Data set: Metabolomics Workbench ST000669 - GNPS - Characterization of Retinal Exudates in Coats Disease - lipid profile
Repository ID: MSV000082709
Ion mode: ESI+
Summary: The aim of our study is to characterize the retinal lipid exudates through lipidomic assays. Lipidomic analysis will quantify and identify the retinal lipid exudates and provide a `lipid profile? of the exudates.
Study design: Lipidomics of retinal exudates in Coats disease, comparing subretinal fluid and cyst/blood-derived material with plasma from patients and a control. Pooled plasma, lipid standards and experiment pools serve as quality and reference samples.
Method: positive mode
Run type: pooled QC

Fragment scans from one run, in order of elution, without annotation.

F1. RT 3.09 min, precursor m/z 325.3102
#M/Z,intensity
67.0537,9.7
69.0750,24.7
71.0867,20.0
81.0743,64.2
83.0821,16.2
83.0915,16.2
95.0779,40.5
151.1525,14.6
180.1760,55.8
208.1678,100.0
265.2478,19.3
289.2812,20.2
307.2505,52.1
308.2954,41.7

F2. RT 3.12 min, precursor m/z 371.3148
#M/Z,intensity
57.0711,2.6
59.0623,28.5
88.1139,12.5
129.0571,33.6
135.1128,8.1
259.2006,22.4
266.9987,17.0
268.2675,28.5
271.9328,17.2
330.2438,100.0
371.3152,24.6

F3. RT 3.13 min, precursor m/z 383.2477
#M/Z,intensity
309.2080,3.0
323.2242,100.0
324.2286,2.5
341.2349,18.9
383.2522,16.3

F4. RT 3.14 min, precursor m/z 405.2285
#M/Z,intensity
59.0655,1.6
95.0861,1.1
106.0715,1.4
135.1219,2.6
145.0996,1.6
163.1504,1.3
279.2258,2.3
307.2755,1.2
323.2263,39.9
341.2393,11.5
345.2072,10.3
347.2107,1.3
388.1794,1.3
405.2293,100.0

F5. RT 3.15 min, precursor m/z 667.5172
#M/Z,intensity
309.2092,16.4
323.2253,68.2
327.2225,3.7
341.2373,17.1
383.2491,10.2
607.4942,59.7
625.5056,4.6
667.5157,100.0

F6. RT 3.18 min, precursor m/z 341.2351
#M/Z,intensity
228.0947,3.0
265.0573,4.1
323.2257,100.0
323.3158,3.6
341.2333,25.2

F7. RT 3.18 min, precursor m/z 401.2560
#M/Z,intensity
89.1145,5.0
323.2277,100.0
341.2603,9.9
383.2352,34.9
401.2572,7.1

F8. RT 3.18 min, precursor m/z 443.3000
#M/Z,intensity
309.2085,26.6
323.2257,100.0
324.2237,2.8
327.2212,4.9
341.2373,22.8
383.2466,28.7
401.2638,5.0

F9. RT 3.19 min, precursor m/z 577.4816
#M/Z,intensity
121.1019,4.9
279.2355,10.7
293.2423,3.6
305.2479,3.7
323.2194,4.6
405.3720,9.7
419.3906,8.7
431.3506,6.6
449.3607,12.4
463.3792,6.4
517.3104,3.9
541.4669,9.9
559.4714,80.2
577.4747,100.0

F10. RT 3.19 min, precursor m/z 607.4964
#M/Z,intensity
323.2247,100.0
341.2369,28.3
359.2465,2.2
443.2652,3.0
547.2454,4.2
607.4930,81.1

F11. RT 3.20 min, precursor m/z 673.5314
#M/Z,intensity
315.2379,2.8
329.2415,100.0
367.2806,15.7
389.2612,11.8
547.0400,3.0
548.0208,2.4
560.0594,4.4
578.0691,4.0
613.4198,2.7
613.5043,22.7
631.5063,4.8
673.5289,62.1

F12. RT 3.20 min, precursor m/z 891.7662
#M/Z,intensity
323.2267,77.1
341.2346,16.4
607.4980,100.0
625.5050,14.3
745.4656,3.7
787.4717,2.8
805.4811,7.6
831.6341,3.9
891.7655,49.0

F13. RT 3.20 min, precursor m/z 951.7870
#M/Z,intensity
309.2112,3.7
323.2253,9.0
383.2451,2.6
607.4962,21.3
667.5130,100.0
685.5303,3.3
891.7627,14.4
951.7833,23.9

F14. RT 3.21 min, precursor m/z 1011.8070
#M/Z,intensity
309.2079,4.4
383.2433,2.3
443.2724,4.1
667.5147,100.0
668.5212,2.0
685.5287,2.3
727.5330,10.0
951.7796,25.4
1011.7997,62.3

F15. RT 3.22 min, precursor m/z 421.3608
#M/Z,intensity
169.0239,2.5
257.0042,6.6
258.9980,2.2
262.9821,1.9
269.9744,3.1
314.0076,6.5
323.2262,1.8
326.0396,10.5
338.9700,3.0
339.2084,2.8
344.0546,2.2
368.3394,2.9
404.1548,2.1
421.3651,100.0

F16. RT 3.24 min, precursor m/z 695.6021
#M/Z,intensity
351.3073,100.0
635.4515,11.2
695.5962,25.4

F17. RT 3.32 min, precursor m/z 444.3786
#M/Z,intensity
59.0625,65.8
309.2072,1.6
310.2129,6.9
315.1757,5.3
323.2278,12.7
324.2290,41.8
328.2256,2.1
341.2355,3.4
342.2408,9.7
383.2542,2.4
384.2514,11.8
427.3117,4.9
444.3763,100.0

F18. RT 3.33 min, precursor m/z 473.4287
#M/Z,intensity
59.0628,17.2
88.0801,11.3
88.1125,100.0
219.1726,4.1
413.2639,65.0
414.2600,7.5
473.4234,91.6

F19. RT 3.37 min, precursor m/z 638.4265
#M/Z,intensity
59.0625,27.1
165.0331,1.7
297.1255,1.3
337.0253,2.0
353.1908,3.5
354.1873,4.8
525.1796,1.3
526.1816,1.7
526.2150,3.4
582.2227,1.1
582.2755,14.6
636.3877,1.3
636.4188,1.8
638.4234,100.0

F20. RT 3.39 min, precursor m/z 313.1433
#M/Z,intensity
91.0562,71.8
121.0308,3.1
144.0924,2.4
149.0244,100.0
181.0903,2.6
183.1043,3.5
205.0852,26.4
222.1248,2.9
239.0850,3.0
263.2472,4.2
296.1921,18.0

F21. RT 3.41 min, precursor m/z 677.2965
#M/Z,intensity
616.1705,8.3
617.1724,100.0
617.3641,4.5
617.4445,13.3
659.2787,2.6

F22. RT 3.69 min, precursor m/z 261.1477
#M/Z,intensity
98.9756,100.0
99.9805,26.6
102.1217,5.0
140.0009,28.6
141.0046,24.1
158.9948,31.5
159.0330,29.2
159.9979,25.4
160.0368,32.6
177.0045,11.4
178.0038,4.9
200.0193,5.2
201.0281,11.0
201.0642,7.0

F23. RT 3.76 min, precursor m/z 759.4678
#M/Z,intensity
184.0720,23.9
185.0749,3.3
217.1570,9.0
219.1731,47.0
220.0937,4.1
306.1047,4.8
346.1721,4.5
468.2096,12.8
524.2751,35.9
630.2926,4.3
655.3248,3.6
686.3707,7.9
742.4355,5.6
759.4619,100.0

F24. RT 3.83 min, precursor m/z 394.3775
#M/Z,intensity
59.0623,100.0
149.0229,11.7
150.0262,13.4
151.0272,17.2
152.0289,6.4
168.0385,5.6
195.1225,9.6
282.1747,2.1
377.3187,5.6
377.3318,6.1
394.3746,48.4

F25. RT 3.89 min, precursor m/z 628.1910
#M/Z,intensity
207.0320,5.1
223.0634,25.7
266.9991,17.9
281.0515,17.7
285.0091,3.5
297.0817,9.4
341.0186,14.9
355.0688,87.6
371.1004,100.0
429.0876,16.8
445.1186,26.6
593.1539,6.6
611.1654,4.3
628.1929,56.6

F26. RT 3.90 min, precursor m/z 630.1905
#M/Z,intensity
223.0625,25.0
268.9974,18.6
281.0543,13.3
283.0518,11.2
343.0156,13.8
355.0697,35.6
356.0704,31.2
357.0665,69.8
371.1018,39.6
372.0979,22.8
373.0987,88.0
431.0816,20.8
447.1160,31.9
630.1910,100.0

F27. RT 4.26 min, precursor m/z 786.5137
#M/Z,intensity
59.0621,5.4
88.1135,1.9
184.0741,14.6
185.0767,0.6
337.2636,0.8
350.1705,0.6
396.2881,1.4
414.2703,0.5
652.3852,0.8
724.2241,0.9
768.5322,0.7
783.9719,2.3
786.5107,100.0

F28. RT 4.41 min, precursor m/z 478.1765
#M/Z,intensity
88.1130,100.0
207.0326,2.9
221.0841,3.5
223.0632,5.5
266.9995,5.6
281.0510,11.7
297.0820,6.0
355.0683,14.3
371.0998,20.6
478.1764,5.5

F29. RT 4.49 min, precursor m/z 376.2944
#M/Z,intensity
256.9644,14.5
267.2576,7.0
274.9762,5.9
341.2278,5.2
341.2859,5.2
341.3100,7.2
359.3192,19.5
374.2759,30.9
376.2902,100.0

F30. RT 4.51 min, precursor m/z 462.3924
#M/Z,intensity
151.0760,4.0
164.9833,8.9
165.0928,4.8
166.0849,5.3
179.0006,12.4
180.9811,2.7
203.1053,7.6
247.0642,9.9
341.0197,6.5
427.2500,100.0
427.3625,7.4
444.3814,44.1
445.2732,4.4
462.3980,30.8

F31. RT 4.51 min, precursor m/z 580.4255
#M/Z,intensity
104.1129,0.8
184.0727,17.1
383.3800,2.4
458.2838,3.5
518.3042,2.8
520.3032,1.8
545.4617,12.7
562.4336,8.6
562.5073,3.8
580.4338,100.0

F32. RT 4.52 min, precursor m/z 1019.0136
#M/Z,intensity
343.3486,4.0
344.3500,100.0
681.6819,84.9
1019.0100,20.4

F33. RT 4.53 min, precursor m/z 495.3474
#M/Z,intensity
98.9779,2.1
376.2880,31.1
394.2989,6.0
413.2634,13.3
434.9130,2.1
436.3093,100.0
495.3412,8.0

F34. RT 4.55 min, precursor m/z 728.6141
#M/Z,intensity
113.1318,2.9
149.0231,38.2
167.0340,11.5
261.1494,4.5
279.1590,12.2
391.2825,100.0

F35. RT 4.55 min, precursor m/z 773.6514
#M/Z,intensity
184.0710,5.9
376.2880,12.4
391.2889,2.8
394.2921,3.3
419.3091,5.5
435.3880,3.3
436.3094,100.0
436.4062,6.1
454.3216,2.5
711.4745,3.1

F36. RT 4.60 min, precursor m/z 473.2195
#M/Z,intensity
147.0203,12.8
147.1170,4.0
165.0308,5.1
210.9919,3.3
229.0022,4.8
305.0336,4.9
361.0961,11.2
417.1578,100.0
473.2205,43.2

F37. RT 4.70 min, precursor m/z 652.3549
#M/Z,intensity
223.0521,8.6
271.2061,10.6
279.1133,11.0
335.1778,12.0
377.0863,7.6
397.0600,7.4
433.1531,5.7
453.1206,24.2
509.1799,47.7
565.2502,15.8
617.5126,5.0
621.3066,100.0
635.5157,10.5
652.3488,56.5

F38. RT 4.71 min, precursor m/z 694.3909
#M/Z,intensity
74.0983,11.2
335.1766,0.8
509.1789,1.2
565.2536,0.7
572.1970,0.9
579.4946,1.1
579.5287,17.4
621.3062,11.3
622.2935,0.6
694.3964,100.0

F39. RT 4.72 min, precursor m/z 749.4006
#M/Z,intensity
87.0565,21.1
129.0551,4.6
129.1023,91.9
184.0734,3.0
629.3195,3.6
643.2472,1.9
643.2897,67.4
708.2241,1.9
719.2465,4.7
719.2786,3.6
747.0298,1.9
749.3963,100.0

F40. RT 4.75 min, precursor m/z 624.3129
#M/Z,intensity
223.0501,2.8
224.0524,1.8
279.1134,1.8
280.1169,1.9
336.1746,1.9
337.1811,2.2
455.1251,4.2
456.1299,3.6
510.1862,2.1
511.1852,10.5
512.1903,17.4
567.2517,4.5
568.2493,13.9
624.3137,100.0

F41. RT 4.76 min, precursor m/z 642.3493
#M/Z,intensity
456.1320,3.5
457.1346,2.5
511.1890,3.4
512.1916,11.2
513.1918,12.9
568.2534,5.5
569.2568,13.9
624.3166,6.8
625.3173,100.0
625.4022,4.5
642.3420,17.7

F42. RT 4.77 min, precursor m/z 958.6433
#M/Z,intensity
335.1760,2.3
509.1818,8.5
565.2438,10.6
621.3049,100.0
958.6371,37.4

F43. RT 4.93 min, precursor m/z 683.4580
#M/Z,intensity
59.0622,6.3
223.0484,1.3
454.1088,1.6
510.1690,1.8
510.1920,3.3
511.1882,6.5
545.2660,1.8
566.2484,1.7
567.2482,3.7
622.3136,8.7
623.3144,31.0
623.4420,1.2
624.3215,1.3
683.4563,100.0

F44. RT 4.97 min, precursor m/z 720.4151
#M/Z,intensity
100.1126,7.6
184.0737,16.5
185.0779,3.5
465.3466,2.5
466.3466,3.4
579.5380,1.5
621.2808,1.3
621.3104,5.3
660.1686,1.1
660.2241,0.9
660.2563,0.9
702.5499,1.3
718.1490,1.3
720.4101,100.0

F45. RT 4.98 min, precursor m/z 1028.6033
#M/Z,intensity
391.2807,2.4
509.1815,4.6
565.2448,9.2
621.3065,100.0
638.3304,41.3
1028.6080,14.2

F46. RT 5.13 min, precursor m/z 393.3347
#M/Z,intensity
57.0724,1.4
71.0872,1.3
114.1339,1.0
149.0238,40.2
150.0270,42.4
151.0282,25.5
167.0346,4.8
168.0363,3.7
169.0406,5.3
272.9395,2.2
280.1588,5.0
281.1634,2.7
290.9506,2.2
393.3322,100.0

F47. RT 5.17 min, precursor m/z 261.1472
#M/Z,intensity
56.9732,7.8
98.9757,100.0
99.9764,27.6
116.9885,9.3
140.0027,30.0
141.0035,18.5
158.9919,14.5
159.0280,18.2
159.9968,68.8
160.0359,8.7
177.0076,29.9
177.0414,2.3
178.0493,2.3
201.0604,24.5

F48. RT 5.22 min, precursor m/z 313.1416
#M/Z,intensity
91.0556,62.4
121.0269,6.2
149.0218,100.0
205.0885,18.8

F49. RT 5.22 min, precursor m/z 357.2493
#M/Z,intensity
67.0576,4.2
118.9196,4.0
136.9281,9.5
162.9450,17.2
180.9565,7.3
184.0701,3.9
222.0197,5.1
236.2376,13.7
240.0409,7.0
338.9637,6.4
340.2921,4.0
340.3536,23.0
348.2444,33.6
357.2512,100.0

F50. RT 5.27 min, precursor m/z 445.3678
#M/Z,intensity
59.0655,46.1
139.0761,85.6
149.1275,35.4
151.0737,47.5
165.0905,47.2
296.9896,100.0
307.3010,40.7
319.2251,41.5
343.1543,43.0
358.2538,32.9
361.9371,33.1
427.3336,36.0
427.3497,68.0
429.0926,36.1

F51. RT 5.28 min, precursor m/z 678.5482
#M/Z,intensity
86.0965,0.8
184.0723,26.2
185.0737,13.8
186.0777,11.0
187.0800,2.2
618.1391,0.9
618.1749,5.2
678.5476,100.0

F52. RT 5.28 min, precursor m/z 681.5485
#M/Z,intensity
59.0618,0.7
468.4776,0.6
492.4650,0.7
492.4900,1.4
498.4794,15.1
509.1663,0.9
621.3044,1.3
622.4740,29.2
679.3889,0.8
681.5497,100.0

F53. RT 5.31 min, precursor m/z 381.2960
#M/Z,intensity
57.0717,0.6
172.9414,7.0
174.9462,1.6
195.1229,2.2
214.9919,2.4
216.9603,2.4
252.0513,0.6
260.9570,10.8
276.9843,2.0
278.9709,2.0
340.3581,16.1
381.2967,100.0

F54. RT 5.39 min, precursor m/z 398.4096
#M/Z,intensity
59.0620,100.0
88.1085,2.1
254.9982,9.5
256.9684,7.1
338.9785,5.5
340.3549,12.3
345.3511,5.5
353.3586,8.4
357.2453,8.4
367.3729,8.5
381.3714,20.3
398.4059,60.9

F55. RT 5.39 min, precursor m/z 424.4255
#M/Z,intensity
59.0628,100.0
123.1183,2.4
239.1442,10.2
323.2318,2.6
407.3141,4.4
407.3368,8.8
407.3895,5.9
424.4257,60.6

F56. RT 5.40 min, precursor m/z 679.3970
#M/Z,intensity
59.0624,50.7
184.0721,100.0
185.0744,20.2
186.0748,5.6
340.3539,13.5
621.3398,25.3
661.5369,3.9
677.2144,5.9

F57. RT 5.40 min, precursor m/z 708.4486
#M/Z,intensity
88.1130,40.6
492.4648,6.0
493.4778,6.6
495.4653,4.2
501.4864,5.2
519.4981,6.9
524.4990,7.9
524.5202,4.3
525.5018,55.2
621.3450,21.2
648.4876,8.9
649.4936,100.0
678.4971,4.4
678.9775,4.3

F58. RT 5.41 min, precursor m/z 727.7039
#M/Z,intensity
184.0732,11.1
185.0797,2.6
362.3419,8.9
388.3551,100.0
544.4783,4.6
667.4726,2.3
668.4665,6.5
697.5245,2.3
727.7043,13.3

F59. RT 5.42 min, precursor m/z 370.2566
#M/Z,intensity
88.1147,1.4
123.1186,1.6
136.9242,2.6
162.9447,19.1
166.0611,1.9
180.9531,1.5
184.0721,4.5
222.0169,9.9
262.2523,16.9
262.2632,2.4
353.3143,5.5
353.3422,9.7
361.2497,32.4
370.2563,100.0

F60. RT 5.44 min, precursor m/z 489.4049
#M/Z,intensity
59.0623,23.7
472.3301,1.7
489.4013,100.0
